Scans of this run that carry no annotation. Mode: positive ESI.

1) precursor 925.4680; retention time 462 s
strong (>30%): 853.4781 854.4824
medium (5-30%): 271.1559 509.2616 791.4487 837.4872 838.5032 855.4796 881.4736 882.4697
weak (<5%): 199.1004 395.1892 419.1953 703.4020 704.3729 792.4559

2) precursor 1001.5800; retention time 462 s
strong (>30%): 1001.5740
weak (<5%): 125.1002 155.0717 185.0834 199.1064 200.1025 214.1214 227.1330 229.1387 244.1318 259.1092 271.1638 287.1466 313.1299 375.2121 376.2132 413.2076 419.2425 435.2195 479.2408 551.3241 566.8502 567.3038 567.3317 568.2991 650.9677 718.2440 767.4731 798.4385 800.9253 866.3582 884.1676 911.8380 928.6379 983.3207 999.1408

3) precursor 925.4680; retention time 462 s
strong (>30%): 853.4810 854.4862
medium (5-30%): 271.1577 703.3870 837.4813 838.4852 839.4859 855.4842 881.4675 882.4970
weak (<5%): 213.1226 287.1412 659.3651 791.4177 882.4632

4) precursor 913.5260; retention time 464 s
strong (>30%): 913.5179
weak (<5%): 111.0414 142.0628 169.0837 170.0958 184.1100 185.0835 187.1466 199.0990 200.1087 213.1220 214.1174 227.1254 228.8715 243.1266 260.1221 271.1537 287.1459 302.1673 331.1809 347.1702 375.2104 391.1951 435.2180 463.2600 479.2471 709.4429 719.3839 809.4647

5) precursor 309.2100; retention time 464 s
strong (>30%): 209.8795
medium (5-30%): 79.0563 91.0513 91.0592 105.0762 108.0950 126.0542 161.1027 210.8770 211.8825 227.8943 229.8853
weak (<5%): 67.0592 95.0855 114.0394 119.0814 219.8557 223.1154 250.8953 275.1102 279.0834

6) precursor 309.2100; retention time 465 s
strong (>30%): 209.8762
medium (5-30%): 105.0693 118.0771 123.0901 135.0459 161.0974 187.0354 193.0746 210.2155 210.8884 211.8782 221.1192 227.8895 245.9025 274.2144
weak (<5%): 122.0262 133.9151 134.1037 148.0238 209.9644 268.9113

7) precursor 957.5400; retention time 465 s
strong (>30%): 957.5469
weak (<5%): 155.0691 156.0798 172.0736 185.0950 186.0885 214.1254 215.0941 227.1206 228.1391 243.1208 259.1222 271.1598 331.1711 347.1720 375.2031 480.2625 507.2838 523.2770

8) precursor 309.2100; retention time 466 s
strong (>30%): 209.8765 227.8895
medium (5-30%): 117.0729 135.0498 161.1002 191.8627 208.8855 210.8687 210.8867 245.9019 250.9089
weak (<5%): 81.0767 198.9344 211.8785 229.8847 263.9190 268.9115

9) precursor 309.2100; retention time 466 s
strong (>30%): 209.8780
medium (5-30%): 135.0540 146.0692 148.9098 161.1010 211.8824 227.8865 228.8877 250.9059
weak (<5%): 62.9699 77.0409 79.0523 93.0745 95.0904 105.0772 128.9527 131.0530 146.0779 147.0509 154.0849 161.1603 162.1086 192.8680 198.9332 210.8646 211.9010 217.8956 225.1409 228.9008 234.2914 242.2587 248.1830 250.9185 251.9108 252.9073 268.9187

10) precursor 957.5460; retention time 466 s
strong (>30%): 957.5444
weak (<5%): 186.0836 215.0937 227.1304 243.1287 271.1525 273.1310 274.1376 287.1498 301.1626 315.1855 331.1794 391.2087 419.2370 435.2141 447.9375 463.2431 507.2877 509.2781 517.2220 551.3190 552.2842 599.3287 729.6287 884.6011 923.6429

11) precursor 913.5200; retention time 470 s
strong (>30%): 913.5202
weak (<5%): 140.0854 141.0542 155.0704 156.0720 170.0956 171.0645 183.1021 184.1144 199.1012 200.1057 213.1198 214.1199 215.0937 230.1206 243.1258 259.1164 271.1604 274.1475 287.1494 331.1786 391.2030 436.2183 463.2607 479.2480 480.2571 800.8624

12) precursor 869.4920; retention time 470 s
strong (>30%): 869.4904
weak (<5%): 111.0436 140.0863 142.0668 147.1240 155.0726 170.0965 183.1057 186.0889 199.0996 200.1069 214.1209 215.0861 243.1263 259.1182 271.1631 287.1533 301.1646 315.1781 316.1925 321.0659 331.1796 347.1728 391.1995 419.2311 420.2406 428.2170 435.2241 463.2472 587.6166 637.3918 727.4825

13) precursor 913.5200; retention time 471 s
strong (>30%): 913.5193
weak (<5%): 97.0638 112.0521 156.0767 169.0862 184.1103 199.0995 200.1028 214.1321 230.1153 243.1309 259.1243 271.1561 287.1507 302.1664 303.1449 331.1700 347.0902 375.2065 391.2029 435.2154 479.2571 811.4733 831.3392

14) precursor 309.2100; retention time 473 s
strong (>30%): 209.8803 227.8860
medium (5-30%): 135.0437 210.8889 211.8781 223.9355 229.0806
weak (<5%): 85.0631 119.0495 121.0722 125.0065 148.0442 156.9715 177.0726 211.8895 212.8777 237.1692 251.9034 262.3287 268.1439

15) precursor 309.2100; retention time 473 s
strong (>30%): 209.8784
medium (5-30%): 71.9361 91.0590 93.0660 105.0765 135.0543 161.1003 210.8825 227.8921 228.8880 250.9801 270.9181
weak (<5%): 63.0083 109.0124 122.1058 133.1078 163.9739 179.0531 179.0910 188.0749 191.0990 192.8827 201.8655 211.8832 224.1197 245.8984 245.9179 249.8683 251.0911 252.9444 267.2406

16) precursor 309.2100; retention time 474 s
strong (>30%): 209.8779
medium (5-30%): 129.0748 133.1058 135.0496 135.0868 192.8839 202.0698 210.8754 210.8923 211.8805 227.8899 228.8929 245.8987 250.9084
weak (<5%): 104.0641 123.0792 124.9689 136.0618 147.0860 154.0844 162.1041 177.0379 193.0983 207.8789 229.8860 246.9063 249.0784 250.9671 255.1149 264.1802

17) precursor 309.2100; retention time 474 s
strong (>30%): 209.8787
medium (5-30%): 161.1008 192.8739 210.8828 227.8899 228.8908
weak (<5%): 121.1046 229.8907 247.8973 250.8956 250.9127

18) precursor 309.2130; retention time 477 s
strong (>30%): 136.0578 209.8771 210.8851 227.8884
medium (5-30%): 95.0875 107.0496 109.1098 135.0472 143.0652 146.0751 192.8674 209.9432 209.9795 228.8976 245.9022 250.9008 263.9158 265.0493 268.9164 271.9335
weak (<5%): 55.0590 80.0595 105.0338 107.0843 110.0766 111.1227 115.9554 121.0352 161.0999 191.0105 195.0781 198.0587 208.8855 229.8935 251.9033 268.9484

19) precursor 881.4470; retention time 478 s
strong (>30%): 809.4540 810.4630
medium (5-30%): 271.1541 747.4212 793.4593 794.4805 811.4745 837.4485 838.4529
weak (<5%): 215.0860 301.1750 397.2154 514.2562 571.3137 572.3083

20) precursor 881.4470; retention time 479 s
strong (>30%): 809.4602 810.4589
medium (5-30%): 271.1571 659.3713 719.3887 747.4212 793.4311 793.4617 811.4783 837.4481 837.4948 838.4587
weak (<5%): 287.1577 396.2224 571.3340 793.4081 793.4851

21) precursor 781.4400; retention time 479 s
strong (>30%): 781.4379
medium (5-30%): 243.1257
weak (<5%): 83.0155 95.0883 97.0611 111.0466 112.0505 139.0717 141.0508 151.9750 154.9371 155.0707 169.0926 170.0987 171.0617 183.1004 186.0901 199.0989 200.1032 214.1251 227.1362 230.1145 249.9843 259.1111 259.1288 271.1596 273.1358 288.1498 303.1438 331.1785 347.1780 502.4741 571.3016 585.3273 631.9114 709.5212

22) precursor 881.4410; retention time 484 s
strong (>30%): 809.4545 810.4621
medium (5-30%): 155.0697 287.1568 747.4230 793.4506 794.4619 811.4524 837.4465 838.4564
weak (<5%): 183.1025 199.0994 227.1281 271.1565 719.3746 794.4944

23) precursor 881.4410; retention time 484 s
strong (>30%): 809.4518 810.4580 837.4490
medium (5-30%): 227.1259 271.1562 287.1515 527.2812 793.4592 794.4743 811.4613 838.4300 838.4764 839.4435
weak (<5%): 170.0959 243.1217 396.2199 463.2589 587.3104 747.4160 763.3934 839.4756

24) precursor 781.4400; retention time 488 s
strong (>30%): 781.4395
medium (5-30%): 155.0702 184.0700 199.0985 303.1498
weak (<5%): 98.0373 111.0373 127.0420 140.0925 142.0555 142.0699 143.0614 156.0789 170.0955 171.0675 172.0681 186.0833 187.1520 209.1352 216.0989 219.1064 243.1269 244.1250 259.1116 331.1728 336.2045 342.2769 347.1462 347.9272 377.1977 544.0999 585.3232 606.2755 620.9785 639.3936 661.3591

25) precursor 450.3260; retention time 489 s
strong (>30%): 95.0888 137.1324 159.0380 161.1018 283.0578 360.3239 360.3725
medium (5-30%): 91.0550 96.0968 121.0725 135.0846 139.0063 172.1283 189.0579 210.1883 213.0942 229.0847 289.9894 303.7278 372.2604 421.8033

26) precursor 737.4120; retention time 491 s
strong (>30%): 737.4127
medium (5-30%): 111.0440 125.0602 127.0407 142.0656 156.0785 199.0984 215.0919 287.1528
weak (<5%): 138.1342 139.0716 142.0553 155.0669 170.0949 171.0665 183.1032 184.1092 186.0883 216.0954 235.0728 243.1230 259.1199 271.1594 303.1510 325.1297 329.2203 337.1643 387.1013 428.2186 503.2536 587.2955 591.1855 595.3986 623.3581 631.3206 633.3579

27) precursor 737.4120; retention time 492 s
strong (>30%): 737.4102
medium (5-30%): 156.0835 199.0991 287.1586 303.1364
weak (<5%): 71.0104 84.0107 105.0684 111.0380 111.0462 112.0515 126.0738 127.0436 129.0741 142.0629 142.0790 143.0633 155.0740 156.0644 156.0731 186.0928 200.1003 215.0998 271.1595 272.1647 272.3066 277.2228 287.1443 315.1935 319.1182 331.1796 414.1931 578.1646 595.3997 664.8730 674.2504

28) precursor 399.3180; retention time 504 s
strong (>30%): 399.3135
medium (5-30%): 81.0378 105.0633 105.0747 116.0450 141.0977 197.1362 215.0865 257.2341 294.9296
weak (<5%): 64.0934 83.0697 86.0975 86.1055 95.0739 96.0927 110.0819 125.0033 168.0763 174.8562 183.0783 190.0890 209.1096 210.8781 228.2141 292.8639 302.1042 343.1455

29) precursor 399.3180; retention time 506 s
strong (>30%): 399.3163
medium (5-30%): 57.0744 69.0338 83.0856 88.0791 93.0733 95.0839 123.1243 125.0978 141.0927 182.0952 240.0504 245.9014 368.2713
weak (<5%): 79.0543 82.0707 107.0945 121.0700 124.0065 125.0003 131.0751 133.1043 135.1193 142.0768 173.0168 174.8466 176.0591 181.0843 210.9587 228.1522 243.0758 267.0862 284.0844 296.2980 321.2056 346.0804

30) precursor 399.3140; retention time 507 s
strong (>30%): 399.3123
medium (5-30%): 88.0778 93.0714 95.0869 99.0841 125.0064 132.0284 141.0935 166.0414 186.0223 204.1735 208.0882 212.2534 227.8934 253.1457 299.1563 302.1745
weak (<5%): 86.0973 97.0728 116.9826 126.1348 148.1105 149.0305 159.0836 201.1678 215.0960 226.8900 231.1440 278.1246 299.8559 318.8752

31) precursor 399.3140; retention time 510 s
strong (>30%): 399.3152
medium (5-30%): 95.0901 105.0372 123.0814 141.0928 168.9827 169.0437 184.0811 249.1679 254.1217 330.1393
weak (<5%): 68.0619 100.0842 105.0704 116.0591 117.0769 123.0484 140.1580 140.9813 204.0877 215.0523 217.1161 219.8868 264.2593 298.8495 324.0365 347.3775

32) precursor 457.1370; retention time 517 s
strong (>30%): 73.0680 145.0528
medium (5-30%): 55.0582 74.0703 101.0535 123.0478 129.0659 129.0999 145.1000 151.0405 152.0183 167.0220 167.0420 172.1133 184.0745 201.1171 201.1324 213.0437 239.1080 240.1020 249.1193 269.1071 292.0007 301.1315 335.1594 415.2679
weak (<5%): 146.0610 147.0868 202.1104 206.1062 222.1176 230.1491 313.1173 351.1724 373.1312 376.0775

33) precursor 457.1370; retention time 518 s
strong (>30%): 73.0679 145.0547 201.1132
medium (5-30%): 83.0532 101.0596 146.0542 151.0429 167.0422 169.0417 169.0502 169.0565 202.1092 213.0394 258.0061 269.1144 415.2558 415.3939
weak (<5%): 109.1078 121.1016 128.0675 184.1232 187.0907 230.1053 241.1189 320.2298 339.2624 360.8257 394.0904

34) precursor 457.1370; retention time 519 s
strong (>30%): 73.0652 101.0638 145.0556 201.1147
medium (5-30%): 73.0728 95.0938 112.9846 123.0466 130.0490 146.0547 151.0433 167.0343 169.0602 185.0403 202.1681 224.0998 241.1117 313.0941
weak (<5%): 74.0739 80.0564 97.0705 99.0069 107.0875 129.0769 139.0441 150.1408 190.0002 191.1087 202.1142 202.1292 213.0359 213.0665 227.9030 239.1521 241.1315 376.0489

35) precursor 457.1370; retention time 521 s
strong (>30%): 73.0683 145.0521 201.1178
medium (5-30%): 101.0635 109.0999 128.0373 138.0479 146.0582 151.0430 167.0366 169.0509 183.1071 202.1222 213.0410 241.1125 242.1018 269.1039
weak (<5%): 102.0673 123.0419 242.1200 269.1515 305.9890 413.1509

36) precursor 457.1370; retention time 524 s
strong (>30%): 73.0677 145.0540 201.1171
medium (5-30%): 101.0623 146.0586 151.0394 167.0354 169.0524 202.1997 269.1068 285.0969 376.0697
weak (<5%): 193.1045 202.1197 213.0434 313.0999

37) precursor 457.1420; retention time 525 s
strong (>30%): 145.0528 201.1155
medium (5-30%): 151.0400 167.0323 169.0481 202.1205 213.0437 241.1099 269.1077 313.0913 376.0657
weak (<5%): 119.0881 147.0507 227.1421 270.1181 305.9844

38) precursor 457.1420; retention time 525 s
strong (>30%): 73.0676 145.0531 201.1171
medium (5-30%): 101.0637 146.0563 151.0410 167.0362 169.0509 202.1212 241.1090 269.1077 313.0938
weak (<5%): 55.0569 123.0391 167.1354 213.0217 213.0426 314.9626

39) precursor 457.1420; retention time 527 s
strong (>30%): 73.0675 145.0549 201.1173
medium (5-30%): 56.0585 101.0631 151.0404 167.0375 169.0535 213.0405 241.1099 269.1040
weak (<5%): 55.0597 74.0717 123.0456 146.0586 202.1207 313.1887

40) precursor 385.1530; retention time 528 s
strong (>30%): 111.0466
medium (5-30%): 73.0702 82.0761 83.0543 91.0605 98.0682 101.0634 102.0724 108.0583 112.0537 115.0600 117.0771 118.9732 121.1027 122.1301 158.8734 166.0644 169.0543 172.1148 183.1070 270.8487 287.8610 312.1514 368.1958
weak (<5%): 85.1071 104.9488 236.2409 269.8521

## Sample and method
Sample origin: Bacillus velezensis and Rhizoctonia solani
MS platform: Xevo G2 Q-Tof
Preparation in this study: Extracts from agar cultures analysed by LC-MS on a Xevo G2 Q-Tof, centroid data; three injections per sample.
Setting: co-culture zone, pathogen side
Treatment: co-culture with R. solani
Project: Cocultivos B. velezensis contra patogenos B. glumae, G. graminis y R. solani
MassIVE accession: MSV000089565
